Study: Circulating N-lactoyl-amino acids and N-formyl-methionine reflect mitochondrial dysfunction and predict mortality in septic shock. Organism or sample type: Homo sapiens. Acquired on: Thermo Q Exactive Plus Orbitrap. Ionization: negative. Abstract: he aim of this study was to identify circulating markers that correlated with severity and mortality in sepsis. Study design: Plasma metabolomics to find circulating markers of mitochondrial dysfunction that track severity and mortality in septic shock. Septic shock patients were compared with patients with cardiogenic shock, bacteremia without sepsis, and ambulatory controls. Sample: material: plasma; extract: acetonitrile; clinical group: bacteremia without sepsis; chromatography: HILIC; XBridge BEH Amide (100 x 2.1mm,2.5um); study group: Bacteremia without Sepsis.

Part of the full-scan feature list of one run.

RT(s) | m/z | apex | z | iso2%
232 | 155.046 | 6.7e4 | - | -
232 | 275.982 | 6.5e4 | - | -
232 | 87.020 | 5.9e4 | - | -
232 | 277.978 | 5.2e4 | - | -
232 | 217.062 | 4.9e4 | - | -
233 | 150.887 | 6.2e5 | - | -
233 | 152.884 | 6.1e5 | - | -
233 | 399.166 | 5.5e5 | 1 | -
233 | 201.027 | 5.3e5 | 1 | -
233 | 330.029 | 4.1e5 | - | -
233 | 158.021 | 3.4e5 | - | -
233 | 308.078 | 3.1e5 | - | -
233 | 305.044 | 3.1e5 | - | -
233 | 276.978 | 2.9e5 | - | -
233 | 215.104 | 2.5e5 | - | -
233 | 172.019 | 2.3e5 | - | -
233 | 186.077 | 2.2e5 | - | -
233 | 212.840 | 2.1e5 | - | -
233 | 356.045 | 2.0e5 | - | -
233 | 627.375 | 1.7e5 | - | -
233 | 547.232 | 1.6e5 | - | -
233 | 162.023 | 1.2e5 | - | -
233 | 261.001 | 1.2e5 | - | -
233 | 268.054 | 1.2e5 | - | -
233 | 295.121 | 1.2e5 | - | -
233 | 294.994 | 1.1e5 | - | -
233 | 278.975 | 9.9e4 | - | -
233 | 363.049 | 9.2e4 | - | -
233 | 226.816 | 8.7e4 | - | -
233 | 355.104 | 7.7e4 | - | -
233 | 277.110 | 7.4e4 | - | -
233 | 191.067 | 7.3e4 | - | -
233 | 331.919 | 6.7e4 | - | -
233 | 128.999 | 6.5e4 | - | -
233 | 168.858 | 6.1e4 | - | -
233 | 166.861 | 6.1e4 | - | -
233 | 135.984 | 5.8e4 | - | -
233 | 224.819 | 5.7e4 | - | -
233 | 130.996 | 5.4e4 | - | -
233 | 114.031 | 5.4e4 | - | -
233 | 442.677 | 5.3e4 | - | -
233 | 237.003 | 3.5e4 | - | -
234 | 87.045 | 7.1e5 | - | -
234 | 266.804 | 4.0e5 | - | -
234 | 561.247 | 3.9e5 | 1 | -
234 | 241.145 | 3.1e5 | - | -
234 | 208.845 | 3.1e5 | - | -
234 | 284.775 | 2.1e5 | - | -
234 | 261.088 | 1.5e5 | - | -
234 | 229.089 | 1.0e5 | - | -
234 | 258.098 | 9.8e4 | - | -
234 | 476.183 | 9.4e4 | - | -
234 | 227.129 | 9.0e4 | - | -
234 | 262.987 | 7.4e4 | - | -
234 | 344.731 | 6.9e4 | - | -
234 | 167.837 | 6.1e4 | - | -
234 | 400.692 | 5.9e4 | - | -
234 | 233.061 | 4.3e4 | - | -
236 | 268.801 | 6.4e5 | - | -
236 | 270.798 | 4.1e5 | - | -
236 | 85.030 | 2.1e5 | - | -
236 | 229.145 | 1.9e5 | - | -
236 | 173.004 | 1.7e5 | - | -
236 | 231.064 | 1.6e5 | - | -
236 | 272.795 | 1.6e5 | - | -
236 | 286.772 | 1.5e5 | - | -
236 | 282.778 | 1.1e5 | - | -
236 | 130.957 | 1.1e5 | - | -
236 | 384.719 | 8.6e4 | - | -
236 | 321.064 | 7.5e4 | - | -
236 | 330.754 | 7.3e4 | - | -
236 | 175.001 | 6.8e4 | - | -
236 | 288.769 | 6.0e4 | - | -
236 | 329.153 | 6.0e4 | - | -
236 | 388.713 | 5.6e4 | - | -
236 | 327.079 | 5.1e4 | - | -
236 | 161.082 | 4.5e4 | - | -
236 | 170.046 | 4.4e4 | - | -
236 | 170.833 | 3.4e4 | - | -
237 | 210.842 | 3.9e5 | - | -
237 | 325.081 | 2.9e5 | - | -
237 | 330.919 | 2.9e5 | - | -
237 | 184.062 | 2.2e5 | - | -
237 | 171.041 | 1.5e5 | - | -
237 | 279.099 | 1.3e5 | - | -
237 | 386.716 | 8.8e4 | - | -
237 | 342.734 | 8.0e4 | - | -
237 | 211.047 | 7.1e4 | - | -
237 | 444.674 | 6.6e4 | - | -
237 | 402.690 | 6.0e4 | - | -
237 | 379.104 | 5.3e4 | - | -
237 | 170.057 | 5.2e4 | - | -
237 | 276.932 | 4.7e4 | - | -
237 | 172.098 | 3.5e4 | - | -
237 | 143.021 | 3.5e4 | - | -
238 | 236.057 | 2.0e5 | - | -
238 | 326.760 | 1.8e5 | - | -
238 | 328.757 | 1.6e5 | - | -
238 | 273.092 | 1.5e5 | - | -
238 | 327.072 | 9.1e4 | - | -
238 | 324.763 | 8.8e4 | - | -
238 | 329.923 | 6.9e4 | - | -
238 | 340.737 | 4.5e4 | - | -
240 | 131.071 | 2.0e5 | - | -
240 | 127.001 | 6.7e4 | - | -
240 | 228.028 | 5.7e4 | - | -
240 | 229.072 | 4.2e4 | - | -
240 | 223.040 | 4.2e4 | - | -
240 | 281.105 | 3.9e4 | - | -
240 | 74.962 | 3.7e4 | - | -
241 | 209.013 | 3.9e5 | - | -
241 | 140.913 | 1.2e5 | - | -
241 | 116.072 | 4.0e4 | - | -
242 | 227.104 | 6.3e5 | - | -
242 | 199.805 | 5.1e5 | - | -
242 | 160.842 | 4.2e5 | - | -
242 | 162.839 | 3.9e5 | - | -
242 | 273.108 | 3.7e5 | - | -
242 | 308.078 | 2.1e5 | - | -
242 | 187.073 | 2.1e5 | - | -
242 | 230.013 | 1.8e5 | - | -
242 | 182.032 | 1.8e5 | - | -
242 | 98.949 | 1.7e5 | - | -
242 | 185.022 | 1.2e5 | - | -
242 | 215.068 | 1.1e5 | - | -
242 | 263.081 | 8.7e4 | - | -
242 | 334.974 | 8.1e4 | - | -
242 | 282.990 | 7.9e4 | - | -
242 | 275.036 | 6.9e4 | - | -
242 | 153.869 | 5.7e4 | - | -
242 | 100.946 | 4.9e4 | - | -
243 | 155.010 | 7.8e5 | - | -
243 | 239.059 | 6.9e5 | 1 | 34
243 | 147.030 | 6.2e5 | - | -
243 | 165.019 | 6.1e5 | - | -
243 | 116.051 | 4.5e5 | - | -
243 | 443.156 | 3.8e5 | - | -
243 | 319.000 | 3.8e5 | - | -
243 | 327.652 | 3.3e5 | - | -
243 | 243.018 | 3.0e5 | - | -
243 | 231.068 | 1.8e5 | - | -
243 | 283.119 | 1.7e5 | - | -
243 | 204.080 | 1.5e5 | - | -
243 | 285.086 | 1.3e5 | - | -
243 | 231.077 | 9.5e4 | - | -
243 | 153.031 | 7.0e4 | - | -
243 | 158.061 | 6.3e4 | - | -
243 | 442.142 | 6.0e4 | - | -
243 | 380.953 | 5.9e4 | - | -
244 | 541.266 | 7.9e5 | 1 | -
244 | 87.045 | 7.2e5 | - | -
244 | 397.088 | 6.3e5 | - | -
244 | 89.014 | 3.9e5 | - | -
244 | 370.999 | 3.6e5 | - | -
244 | 320.997 | 2.6e5 | - | -
244 | 400.098 | 2.5e5 | - | -
244 | 182.028 | 2.3e5 | - | -
244 | 487.113 | 2.1e5 | - | -
244 | 235.045 | 2.0e5 | - | -
244 | 378.956 | 1.8e5 | - | -
244 | 238.055 | 1.2e5 | - | -
246 | 131.035 | 6.0e5 | - | -
246 | 216.981 | 4.3e5 | - | -
246 | 263.093 | 3.9e5 | - | -
246 | 273.986 | 3.9e5 | - | -
246 | 164.064 | 3.7e5 | - | -
246 | 376.959 | 2.6e5 | - | -
246 | 192.998 | 2.4e5 | - | -
246 | 269.979 | 2.2e5 | - | -
246 | 219.068 | 1.7e5 | - | -
246 | 294.135 | 1.6e5 | - | -
246 | 436.914 | 1.5e5 | - | -
246 | 125.001 | 1.3e5 | - | -
246 | 271.975 | 1.3e5 | - | -
246 | 201.802 | 1.1e5 | - | -
246 | 286.022 | 8.1e4 | - | -
247 | 270.976 | 7.4e5 | - | -
247 | 277.074 | 6.6e5 | 1 | -
247 | 253.093 | 5.4e5 | - | -
247 | 277.015 | 5.2e5 | - | -
247 | 207.058 | 4.2e5 | - | -
247 | 261.008 | 4.2e5 | - | -
247 | 93.039 | 4.1e5 | - | -
247 | 256.103 | 4.0e5 | - | -
247 | 74.024 | 3.2e5 | - | -
247 | 343.067 | 2.5e5 | - | -
247 | 165.069 | 2.4e5 | - | -
247 | 283.012 | 2.1e5 | - | -
247 | 153.042 | 2.1e5 | - | -
247 | 339.056 | 1.9e5 | - | -
247 | 276.077 | 1.8e5 | - | -
247 | 206.067 | 1.8e5 | - | -
247 | 328.141 | 1.6e5 | - | -
247 | 289.986 | 1.5e5 | - | -
247 | 371.105 | 1.3e5 | - | -
247 | 351.111 | 1.3e5 | - | -
247 | 262.987 | 1.2e5 | - | -
247 | 142.910 | 1.1e5 | - | -
247 | 217.012 | 1.1e5 | - | -
247 | 434.917 | 8.6e4 | - | -
